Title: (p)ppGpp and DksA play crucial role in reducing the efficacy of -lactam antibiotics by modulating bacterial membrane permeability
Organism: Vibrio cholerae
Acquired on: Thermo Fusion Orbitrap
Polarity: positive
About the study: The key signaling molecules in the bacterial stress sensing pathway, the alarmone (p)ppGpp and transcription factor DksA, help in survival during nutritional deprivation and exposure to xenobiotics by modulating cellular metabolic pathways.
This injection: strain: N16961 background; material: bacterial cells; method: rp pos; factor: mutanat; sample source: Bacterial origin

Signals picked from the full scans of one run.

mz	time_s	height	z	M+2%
203.1067	224	4.3e3	-	-
256.0791	224	3.7e3	-	-
156.1465	226	6.9e3	-	-
276.1555	226	4.5e3	-	-
241.9540	226	3.5e3	-	-
159.1016	226	3.3e3	-	-
664.2309	228	2.7e4	-	-
466.1128	228	2.2e4	1	-
256.2353	228	9.3e3	-	-
394.3470	228	5.3e3	-	-
118.0500	228	4.9e3	-	-
159.0652	228	4.3e3	-	-
235.1904	228	3.8e3	-	-
225.1482	228	3.7e3	-	-
297.2288	229	1.6e4	-	-
463.1309	229	1.5e4	-	-
317.1821	229	6.2e3	-	-
314.0910	231	3.0e4	-	-
347.1927	231	8.3e3	-	-
372.3192	231	5.5e3	-	-
137.0943	233	3.6e4	-	-
284.2261	233	3.5e4	-	-
284.2664	233	3.1e4	-	-
329.1571	233	2.3e4	-	-
353.0410	235	3.6e4	-	-
430.1575	235	3.4e4	-	-
575.1237	235	3.0e4	-	-
219.1339	235	2.6e4	-	-
139.0501	235	1.0e4	-	-
403.2301	236	1.2e4	-	-
357.1882	236	1.1e4	-	-
469.0988	236	5.3e3	-	-
86.0966	236	3.4e3	-	-
320.1816	238	6.9e3	-	-
387.1222	238	6.7e3	-	-
125.0390	240	3.7e4	-	-
322.0549	240	2.4e4	-	-
260.1606	240	1.7e4	-	-
175.1329	240	4.7e3	-	-
520.1392	240	4.1e3	-	-
880.1899	242	3.2e4	1	-
148.9758	242	2.4e4	-	-
902.1720	242	1.2e4	-	-
405.1246	242	9.3e3	-	-
183.1013	242	8.0e3	-	-
276.1190	242	7.5e3	-	-
227.1643	242	5.0e3	-	-
391.1093	244	1.8e4	-	-
316.1867	244	1.5e4	-	-
184.0580	244	1.1e4	-	-
469.1066	244	1.1e4	-	-
181.9872	244	1.0e4	-	-
605.6756	244	9.7e3	-	-
100.1122	244	6.3e3	-	-
422.1230	244	5.6e3	-	-
241.2050	244	5.5e3	-	-
169.0859	244	4.6e3	-	-
680.1102	244	4.3e3	-	-
163.0390	244	3.4e3	-	-
334.1609	245	3.3e4	-	-
173.0787	245	2.3e4	-	-
189.1234	245	1.9e4	-	-
317.1821	245	1.1e4	-	-
151.0965	245	8.2e3	-	-
502.1103	245	6.8e3	-	-
225.1961	245	4.9e3	-	-
93.0128	245	4.7e3	-	-
594.1586	245	3.7e3	-	-
280.0967	245	3.2e3	-	-
617.1993	245	3.2e3	-	-
203.1642	245	3.1e3	-	-
219.1339	247	3.3e4	-	-
376.1009	247	2.5e4	-	-
236.2090	247	5.3e3	-	-
235.2462	247	5.3e3	-	-
277.2487	247	4.2e3	-	-
173.1537	247	3.7e3	-	-
664.2309	249	2.9e4	-	-
203.0162	249	8.0e3	-	-
253.2527	249	4.8e3	-	-
199.1329	249	4.8e3	-	-
359.2109	249	4.5e3	-	-
281.2475	249	4.4e3	-	-
117.1024	249	4.4e3	-	-
118.0500	249	4.2e3	-	-
226.1590	249	4.1e3	-	-
163.0182	249	4.1e3	-	-
488.6495	251	2.7e4	-	-
195.0264	251	2.1e4	-	-
290.1712	251	1.8e4	-	-
131.0704	251	7.0e3	-	-
217.1071	251	6.7e3	-	-
91.0391	251	5.5e3	-	-
238.0790	251	5.5e3	-	-
227.9383	251	4.8e3	-	-
348.1597	251	4.6e3	-	-
237.1834	251	4.3e3	-	-
394.3470	251	3.8e3	-	-
464.0816	252	3.4e4	-	-
222.1125	252	7.1e3	-	-
208.1777	252	5.7e3	-	-
80.9480	252	5.6e3	-	-
214.0897	252	4.9e3	-	-
198.0373	252	4.6e3	-	-
129.0659	252	4.1e3	-	-
190.0711	252	4.0e3	-	-
375.2239	254	2.6e4	-	-
304.1504	254	7.9e3	-	-
205.0820	254	5.7e3	-	-
357.0670	254	5.0e3	-	-
151.0452	254	3.9e3	-	-
590.6704	256	2.6e4	-	-
444.0671	256	1.1e4	-	-
354.2137	256	1.0e4	-	-
793.2733	256	8.4e3	-	-
351.0412	256	8.3e3	-	-
77.0599	256	7.4e3	-	-
378.1022	256	6.5e3	-	-
215.2006	256	4.0e3	-	-
345.2133	258	3.1e4	-	-
244.1114	258	2.5e4	-	-
376.1715	258	1.9e4	-	-
227.0638	258	1.1e4	-	-
208.1332	258	1.1e4	-	-
375.1877	258	7.9e3	-	-
72.0809	258	6.2e3	-	-
355.1976	259	3.5e4	-	-
630.6517	259	3.3e4	2	-
624.6370	259	3.2e4	2	-
609.6575	259	3.2e4	2	-
627.6433	259	2.7e4	2	-
624.1338	259	2.6e4	1	-
165.0910	259	2.1e4	-	-
638.6345	259	1.9e4	-	-
635.6281	259	1.8e4	-	-
620.6485	259	1.5e4	-	-
183.1014	259	7.6e3	-	-
455.6204	261	2.1e4	-	-
405.1981	261	1.2e4	-	-
357.2497	261	9.8e3	-	-
255.1955	261	4.5e3	-	-
156.1464	261	4.1e3	-	-
346.0716	263	1.8e4	-	-
138.0550	263	1.5e4	-	-
502.6651	263	1.2e4	-	-
141.0908	263	9.7e3	-	-
192.1383	263	6.4e3	-	-
538.1837	265	3.0e4	-	-
215.1390	265	1.6e4	-	-
597.1792	265	5.7e3	-	-
146.0812	265	4.5e3	-	-
149.0597	267	1.9e4	-	-
173.1537	267	5.1e3	-	-
586.1885	268	1.1e4	2	-
165.1387	268	5.8e3	-	-
243.2319	268	4.8e3	-	-
98.9843	270	2.1e4	-	-
100.0758	270	1.3e4	-	-
212.0530	270	1.3e4	-	-
389.2396	270	6.3e3	-	-
251.2007	270	4.3e3	-	-
381.6381	272	3.4e4	-	-
384.7344	272	3.4e4	2	-
403.2301	272	1.9e4	-	-
400.1650	272	8.4e3	-	-
225.1962	272	5.1e3	-	-
253.1547	272	4.5e3	-	-
768.1226	274	2.3e4	1	-
127.0503	274	1.5e4	-	-
161.0122	274	8.2e3	-	-
419.2138	274	6.6e3	-	-
260.1605	275	2.6e4	-	-
311.6873	275	1.1e4	-	-
302.1719	275	8.2e3	-	-
91.0391	275	5.3e3	-	-
199.1329	275	4.7e3	-	-
218.2196	275	4.2e3	-	-
119.0704	275	3.7e3	-	-
362.1922	277	3.3e4	-	-
318.2024	277	3.1e4	-	-
347.1926	277	2.4e4	-	-
144.0656	277	1.4e4	-	-
141.0908	277	9.5e3	-	-
114.0551	277	7.6e3	-	-
332.2796	277	5.4e3	-	-
343.1976	277	4.3e3	-	-
547.1648	279	3.5e4	-	-
290.1711	279	1.5e4	-	-
345.2133	279	1.2e4	-	-
432.2456	279	8.2e3	-	-
286.1762	279	6.7e3	-	-
284.9285	279	4.6e3	-	-
417.2346	281	3.5e4	-	-
372.1058	281	1.9e4	-	-
317.1820	281	1.3e4	-	-
748.2537	281	8.2e3	-	-
112.0758	281	3.9e3	-	-
233.1496	283	3.7e4	-	-
485.3586	283	3.3e4	-	-
246.1449	283	2.0e4	-	-
281.2476	283	3.9e3	-	-
148.9758	284	2.2e4	-	-
130.9653	284	1.3e4	-	-
183.1012	284	7.2e3	-	-
72.0445	284	6.6e3	-	-
206.0668	284	5.1e3	-	-
222.1489	284	4.8e3	-	-
149.0962	284	4.5e3	-	-
241.2048	284	4.3e3	-	-
113.0190	284	4.2e3	-	-
168.0080	284	4.2e3	-	-
129.0660	284	4.1e3	-	-
234.0802	284	3.9e3	-	-
362.1381	286	1.5e4	-	-
679.2209	286	1.3e4	-	-
316.1869	286	9.2e3	-	-
403.2189	286	8.7e3	-	-
311.1602	286	7.3e3	-	-
156.1464	286	6.5e3	-	-
163.1482	286	5.8e3	-	-
177.0071	286	4.9e3	-	-
159.1016	286	4.7e3	-	-
227.1642	286	4.3e3	-	-
72.0809	286	3.5e3	-	-
430.0884	286	3.3e3	-	-
537.0992	288	2.6e4	2	-
115.0389	288	1.8e4	-	-
195.1743	288	1.7e4	-	-
243.1341	288	9.1e3	-	-
548.0902	288	8.7e3	-	-
563.5549	288	7.1e3	-	-
76.0395	288	6.2e3	-	-
213.1486	288	5.2e3	-	-
175.1329	288	5.2e3	-	-
285.2788	288	4.4e3	-	-
205.1223	288	4.2e3	-	-
376.1538	288	4.2e3	-	-
239.0762	288	4.0e3	-	-
354.0789	290	2.7e4	-	-
320.1817	290	1.8e4	-	-
171.1744	290	6.2e3	-	-
282.2792	290	4.9e3	-	-
131.0704	290	4.5e3	-	-
278.1347	290	4.4e3	-	-
474.1179	291	3.3e4	-	-
250.1034	291	2.6e4	-	-
271.0327	291	1.6e4	-	-
187.0713	291	1.5e4	-	-
175.0899	291	1.0e4	-	-
140.9525	291	5.4e3	-	-
243.2319	291	4.3e3	-	-
215.0662	293	2.6e4	-	-
334.1973	293	2.2e4	-	-
274.1762	293	2.0e4	-	-
269.2115	293	1.2e4	-	-
118.0686	293	6.6e3	-	-
161.9814	293	5.9e3	-	-
275.1239	293	5.8e3	-	-
255.2683	293	4.2e3	-	-
192.9444	293	3.6e3	-	-
217.1047	295	3.3e4	-	-
349.0755	295	3.2e4	-	-
195.1228	295	2.2e4	-	-
148.9758	295	2.0e4	-	-
141.0910	295	1.1e4	-	-
423.2353	295	9.1e3	-	-
504.2668	295	7.5e3	-	-
129.0546	295	5.8e3	-	-
201.1121	295	4.3e3	-	-
139.1393	295	3.4e3	-	-
508.1074	297	2.9e4	-	-
165.0910	297	2.0e4	-	-
333.1853	297	1.5e4	-	-
359.2290	297	1.4e4	-	-
348.1594	297	7.8e3	-	-
123.0442	297	5.9e3	-	-
193.0288	297	5.2e3	-	-
118.0945	297	4.7e3	-	-
237.1845	297	4.7e3	-	-
247.1289	298	3.8e4	-	-
593.1579	298	9.8e3	-	-
115.0391	298	6.6e3	-	-
150.0059	298	5.6e3	-	-
128.1071	298	5.1e3	-	-
137.0598	298	4.8e3	-	-
81.0530	298	4.7e3	-	-
116.0166	298	4.1e3	-	-
233.0591	300	3.6e4	-	-
153.0339	300	1.9e4	-	-
485.3587	300	1.4e4	-	-
316.6843	300	9.9e3	-	-
265.1961	300	9.9e3	-	-
455.4073	300	5.6e3	-	-
187.0965	300	5.1e3	-	-
165.1275	300	4.8e3	-	-
295.0901	300	4.7e3	-	-
223.0966	300	4.3e3	-	-
95.0605	300	4.1e3	-	-
376.2597	300	4.1e3	-	-
213.2213	300	3.7e3	-	-
203.1067	300	3.5e3	-	-
162.9914	302	2.9e4	-	-
304.1867	302	2.6e4	-	-
300.1918	302	2.2e4	-	-
241.2162	302	1.9e4	-	-
146.0812	302	4.6e3	-	-
253.2527	302	4.5e3	-	-
750.3135	304	2.3e4	-	-
376.6824	304	1.6e4	-	-
456.5480	304	8.8e3	-	-
214.0897	304	6.1e3	-	-
93.0700	304	5.8e3	-	-
255.1956	304	5.6e3	-	-
118.0500	304	5.4e3	-	-
169.1587	306	1.0e4	-	-
385.7424	306	6.8e3	-	-
359.2107	306	5.0e3	-	-
164.9796	306	3.1e3	-	-
344.1817	307	9.1e3	-	-
441.7290	307	8.7e3	-	-
389.2031	307	5.3e3	-	-
401.7372	309	3.8e4	-	-
300.1377	309	3.1e4	-	-
499.7797	309	6.6e3	-	-
313.1987	309	3.5e3	-	-
517.2621	313	1.1e4	-	-
387.2717	314	7.4e3	-	-
360.2019	316	3.5e4	-	-
316.2120	316	3.1e4	-	-
433.2296	316	2.0e4	-	-
752.2252	316	1.8e4	-	-
247.6399	316	1.2e4	-	-
810.1331	316	7.5e3	-	-
524.7608	316	7.5e3	-	-
225.1851	316	6.7e3	-	-
179.1049	316	4.0e3	-	-
85.0285	316	3.7e3	-	-
70.0653	316	3.4e3	-	-
137.0296	316	3.2e3	-	-
348.1767	318	2.3e4	-	-
147.0139	318	7.1e3	-	-
248.9674	318	6.4e3	-	-
255.2683	318	4.9e3	-	-
126.0551	318	4.7e3	-	-
265.1961	320	2.5e4	-	-
167.0131	320	2.5e4	-	-
445.2534	320	2.1e4	-	-
198.9849	320	1.9e4	-	-
505.9183	320	1.5e4	3	-
169.0472	320	1.1e4	-	-
237.1852	320	5.5e3	-	-
173.0790	320	4.6e3	-	-
250.2014	320	4.0e3	-	-
487.7617	322	2.3e4	-	-
183.1015	322	1.2e4	-	-
341.2665	322	5.3e3	-	-
113.0191	322	4.8e3	-	-
252.1888	322	4.4e3	-	-
203.1278	322	4.1e3	-	-
243.2319	322	4.0e3	-	-
165.0910	323	1.7e4	-	-
370.1359	323	1.6e4	-	-
377.2075	323	1.3e4	2	-
265.2527	323	5.3e3	-	-
241.1799	323	4.6e3	-	-
181.0020	323	4.6e3	-	-
594.1584	323	3.9e3	-	-
227.2370	323	3.9e3	-	-
278.1833	323	3.8e3	-	-
294.1448	325	1.7e4	-	-
457.6786	325	1.3e4	-	-
348.1591	325	9.7e3	-	-
169.0859	325	5.7e3	-	-
181.0846	325	3.8e3	-	-
193.0287	325	3.2e3	-	-
213.2213	327	4.6e3	-	-
72.0809	327	4.0e3	-	-
585.3745	329	1.4e4	-	-
345.0430	329	6.6e3	-	-
79.0544	329	6.2e3	-	-
449.1216	329	5.1e3	-	-
279.2724	329	4.4e3	-	-
145.0860	329	3.8e3	-	-
217.0319	329	3.4e3	-	-
562.2721	330	3.2e4	-	-
345.1950	330	6.5e3	-	-
391.1088	330	4.0e3	-	-
197.1158	330	3.4e3	-	-
227.1754	332	2.6e4	-	-
560.0692	332	2.3e4	2	-
730.1668	332	1.5e4	-	-
389.2032	332	5.9e3	-	-
348.1766	334	1.9e4	-	-
922.8906	334	1.8e4	-	-
318.1660	334	1.6e4	-	-
217.1070	334	6.8e3	-	-
517.2617	334	6.3e3	-	-
86.0602	334	6.2e3	-	-
171.1744	334	5.0e3	-	-
139.0503	334	4.1e3	-	-
